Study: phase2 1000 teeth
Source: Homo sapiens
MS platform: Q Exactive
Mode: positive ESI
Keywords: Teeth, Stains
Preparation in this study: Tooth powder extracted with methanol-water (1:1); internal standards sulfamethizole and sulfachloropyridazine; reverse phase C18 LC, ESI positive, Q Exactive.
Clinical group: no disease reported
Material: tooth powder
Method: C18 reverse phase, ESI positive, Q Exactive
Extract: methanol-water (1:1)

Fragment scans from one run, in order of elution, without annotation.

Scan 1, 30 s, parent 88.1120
79.018/7
88.112/100

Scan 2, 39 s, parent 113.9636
86.060/100
90.948/53
91.057/6
96.044/2
104.082/1
108.958/16
113.964/18

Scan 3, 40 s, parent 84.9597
84.960/100
85.029/21
85.040/17
85.048/13
85.059/36
85.065/17
85.076/13
85.081/8

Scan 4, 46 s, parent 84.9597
79.064/1
84.960/100

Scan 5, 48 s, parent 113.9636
86.060/39
86.097/2
90.948/100
91.057/15
96.044/5
96.081/2
108.958/33
113.964/37

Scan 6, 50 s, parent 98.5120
77.999/5
81.034/2
87.004/100
90.948/15
96.009/12

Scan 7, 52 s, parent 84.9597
84.960/100
85.029/11
85.040/10
85.048/11
85.059/16
85.065/5
85.076/8
85.081/2

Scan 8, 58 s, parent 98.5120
77.999/8
81.033/2
87.004/100
90.948/11
96.009/11

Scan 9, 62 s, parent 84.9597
84.960/100
85.028/11
85.040/10
85.047/10
85.059/10
85.065/5
85.076/8
85.084/2

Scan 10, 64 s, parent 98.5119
77.999/6
81.070/2
87.004/100
90.948/12
96.009/11

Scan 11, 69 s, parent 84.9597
84.960/100
85.028/12
85.040/12
85.047/8
85.059/9
85.065/5
85.076/8

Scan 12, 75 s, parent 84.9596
84.960/100
85.029/12
85.040/11
85.047/7
85.059/9
85.065/6
85.076/6
85.080/1

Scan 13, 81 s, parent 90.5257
79.018/100
88.023/52

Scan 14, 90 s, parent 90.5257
79.018/100
83.038/2
88.023/47

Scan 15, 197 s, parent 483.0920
84.960/55
102.970/11
120.981/4
256.030/3
274.041/21
284.025/20
292.052/6
302.036/100
320.047/18
325.053/4

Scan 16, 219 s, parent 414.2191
91.054/5
109.065/8
113.060/3
119.060/2
137.060/1
155.016/30
165.055/2
204.099/1
221.126/11
226.090/97
247.105/3
260.164/1
414.222/100

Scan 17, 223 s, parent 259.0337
81.070/3
83.086/3
93.070/1
95.086/6
97.101/2
105.034/2
107.085/1
109.065/1
109.101/3
111.080/1
119.085/1
121.101/2
123.117/1
130.065/1
131.069/1
135.117/1
139.013/65
151.039/1
155.016/3
167.107/2
175.148/1
181.049/1
186.124/4
197.060/10
198.063/3
199.131/1
200.074/3
203.107/1
213.007/1
213.112/1
214.155/11
228.196/1
231.047/1
241.198/1
246.144/1
259.034/100

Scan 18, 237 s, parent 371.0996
95.049/3
113.060/42
119.001/2
124.991/2
138.899/4
139.906/12
143.001/13
145.017/2
153.070/2
154.078/100
161.012/31
163.028/18
179.023/6
181.038/4
196.934/6
198.935/17
213.043/3
214.945/10
216.946/32
231.054/29
232.956/2
234.956/10
249.064/5
257.069/10
272.966/4
274.966/12
275.080/32
276.982/26
292.974/3
294.992/3
325.096/2
343.107/18
371.097/81

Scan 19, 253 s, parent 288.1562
86.096/1
113.060/1
121.028/3
135.044/3
168.138/4
197.060/32
198.063/100
215.070/2
216.074/8
288.159/12

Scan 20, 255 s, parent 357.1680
185.042/6
186.050/69
187.053/100
200.053/2
201.057/4
202.064/2
357.166/18

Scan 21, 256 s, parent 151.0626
91.054/1
106.065/3
109.065/13
134.060/30
151.063/100

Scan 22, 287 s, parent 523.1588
113.060/2
154.078/5
214.945/2
272.965/1
274.981/3
369.023/100
523.158/42

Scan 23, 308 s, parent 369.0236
135.044/2
136.047/2
136.898/1
137.049/1
137.906/4
143.010/2
144.014/1
154.078/26
175.036/1
176.040/1
196.934/6
208.105/1
209.107/1
214.945/10
215.068/1
216.071/1
217.073/1
232.955/3
247.094/32
248.097/49
249.099/76
272.965/5
274.981/9
290.976/1
292.992/1
369.023/100

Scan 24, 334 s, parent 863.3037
113.060/11
114.063/2
135.044/17
153.055/2
175.037/1
197.060/10
207.102/14
215.070/1
229.084/3
237.052/2
269.117/6
291.099/6
341.207/1
443.146/100

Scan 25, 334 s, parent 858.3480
113.059/4
135.044/14
153.054/3
183.080/2
197.060/45
207.102/39
215.070/6
251.106/2
269.117/100

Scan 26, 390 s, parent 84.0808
84.044/100
84.056/19
84.081/49

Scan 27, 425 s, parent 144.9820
100.112/11
103.956/13
121.966/100
144.982/7

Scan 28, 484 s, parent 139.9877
116.972/100

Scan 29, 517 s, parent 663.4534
147.117/1
251.047/2
327.078/35
383.141/63
439.203/71
495.266/100
551.328/57
607.391/38
663.454/8

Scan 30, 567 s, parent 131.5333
78.999/2
86.060/3
86.096/3
88.004/100
90.977/29
97.009/66
100.013/2
115.964/35
116.972/5
121.966/17
